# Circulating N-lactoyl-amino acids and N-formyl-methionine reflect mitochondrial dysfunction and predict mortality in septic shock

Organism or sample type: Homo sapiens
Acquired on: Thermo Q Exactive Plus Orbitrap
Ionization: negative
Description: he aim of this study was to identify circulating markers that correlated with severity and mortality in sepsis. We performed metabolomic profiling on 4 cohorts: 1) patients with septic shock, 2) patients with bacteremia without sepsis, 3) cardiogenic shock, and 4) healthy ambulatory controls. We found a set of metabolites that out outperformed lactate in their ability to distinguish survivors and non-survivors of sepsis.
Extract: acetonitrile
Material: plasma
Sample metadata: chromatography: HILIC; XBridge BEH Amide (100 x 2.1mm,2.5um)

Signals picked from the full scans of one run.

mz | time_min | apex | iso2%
102.020 | 2.04 | 8.1e4 | -
157.062 | 2.04 | 6.0e4 | -
87.009 | 2.06 | 5.2e5 | -
119.035 | 2.06 | 5.2e5 | -
353.132 | 2.06 | 4.8e5 | -
222.765 | 2.06 | 4.0e5 | -
115.003 | 2.06 | 3.5e5 | -
311.223 | 2.06 | 1.9e5 | -
167.851 | 2.06 | 1.6e5 | -
166.059 | 2.06 | 9.8e4 | -
448.209 | 2.06 | 5.5e4 | -
353.236 | 2.08 | 2.0e5 | -
391.286 | 2.08 | 1.2e5 | -
219.077 | 2.08 | 1.0e5 | -
245.763 | 2.08 | 9.5e4 | -
241.767 | 2.08 | 9.2e4 | -
885.550 | 2.08 | 9.1e4 | -
97.733 | 2.08 | 8.8e4 | -
435.187 | 2.08 | 7.5e4 | -
416.046 | 2.08 | 7.2e4 | -
80.925 | 2.08 | 7.2e4 | -
282.735 | 2.08 | 7.1e4 | -
215.015 | 2.08 | 5.5e4 | -
142.087 | 2.08 | 5.5e4 | -
117.019 | 2.09 | 5.1e5 | -
181.842 | 2.09 | 3.6e5 | -
71.014 | 2.09 | 2.6e5 | -
193.051 | 2.09 | 2.2e5 | -
75.009 | 2.09 | 2.2e5 | -
108.773 | 2.09 | 1.7e5 | -
294.688 | 2.09 | 1.3e5 | -
171.848 | 2.09 | 8.8e4 | -
256.949 | 2.09 | 8.4e4 | -
379.999 | 2.09 | 6.5e4 | -
123.056 | 2.09 | 5.9e4 | -
353.179 | 2.11 | 1.1e6 | -
189.004 | 2.11 | 1.1e6 | -
433.118 | 2.11 | 8.2e5 | 82
179.868 | 2.11 | 6.4e5 | -
127.040 | 2.11 | 5.0e5 | -
205.901 | 2.11 | 3.4e5 | -
78.922 | 2.11 | 3.1e5 | -
268.931 | 2.11 | 3.1e5 | -
161.009 | 2.11 | 2.5e5 | -
218.896 | 2.11 | 2.2e5 | -
373.607 | 2.11 | 2.1e5 | -
176.850 | 2.11 | 2.1e5 | -
178.847 | 2.11 | 1.9e5 | -
278.818 | 2.11 | 1.5e5 | -
207.899 | 2.11 | 1.5e5 | -
317.099 | 2.11 | 1.2e5 | -
80.914 | 2.11 | 1.2e5 | -
375.771 | 2.11 | 1.1e5 | -
371.775 | 2.11 | 1.0e5 | -
575.255 | 2.11 | 8.5e4 | -
90.010 | 2.11 | 5.6e4 | -
158.845 | 2.13 | 9.0e5 | -
85.005 | 2.13 | 7.8e5 | -
433.112 | 2.13 | 7.1e5 | -
115.004 | 2.13 | 6.4e5 | -
337.004 | 2.13 | 2.1e5 | -
203.903 | 2.13 | 2.0e5 | -
373.773 | 2.13 | 1.7e5 | -
353.203 | 2.13 | 1.5e5 | -
257.796 | 2.13 | 1.1e5 | -
207.051 | 2.13 | 1.1e5 | -
413.037 | 2.13 | 1.0e5 | -
216.898 | 2.13 | 9.4e4 | -
302.853 | 2.13 | 9.2e4 | -
304.852 | 2.13 | 8.6e4 | -
358.105 | 2.13 | 8.4e4 | -
182.821 | 2.13 | 5.9e4 | -
253.967 | 2.13 | 5.6e4 | -
72.993 | 2.15 | 1.2e6 | -
175.872 | 2.15 | 6.0e5 | -
274.822 | 2.15 | 5.6e5 | -
276.820 | 2.15 | 4.8e5 | -
224.763 | 2.15 | 3.4e5 | -
71.014 | 2.15 | 2.5e5 | -
196.801 | 2.15 | 2.3e5 | -
272.824 | 2.15 | 1.9e5 | -
339.002 | 2.15 | 1.6e5 | -
435.134 | 2.15 | 1.5e5 | -
417.049 | 2.15 | 1.3e5 | -
434.779 | 2.15 | 1.2e5 | -
432.782 | 2.15 | 1.2e5 | -
380.727 | 2.15 | 1.2e5 | -
259.793 | 2.15 | 1.1e5 | -
383.027 | 2.15 | 1.1e5 | -
153.964 | 2.15 | 1.0e5 | -
220.894 | 2.15 | 9.8e4 | -
378.002 | 2.15 | 9.6e4 | -
335.135 | 2.15 | 9.3e4 | -
469.172 | 2.15 | 7.8e4 | -
228.954 | 2.15 | 7.7e4 | -
246.112 | 2.15 | 5.5e4 | -
297.709 | 2.15 | 4.9e4 | -
162.841 | 2.17 | 9.5e5 | -
100.004 | 2.17 | 8.1e5 | -
383.065 | 2.17 | 4.8e5 | -
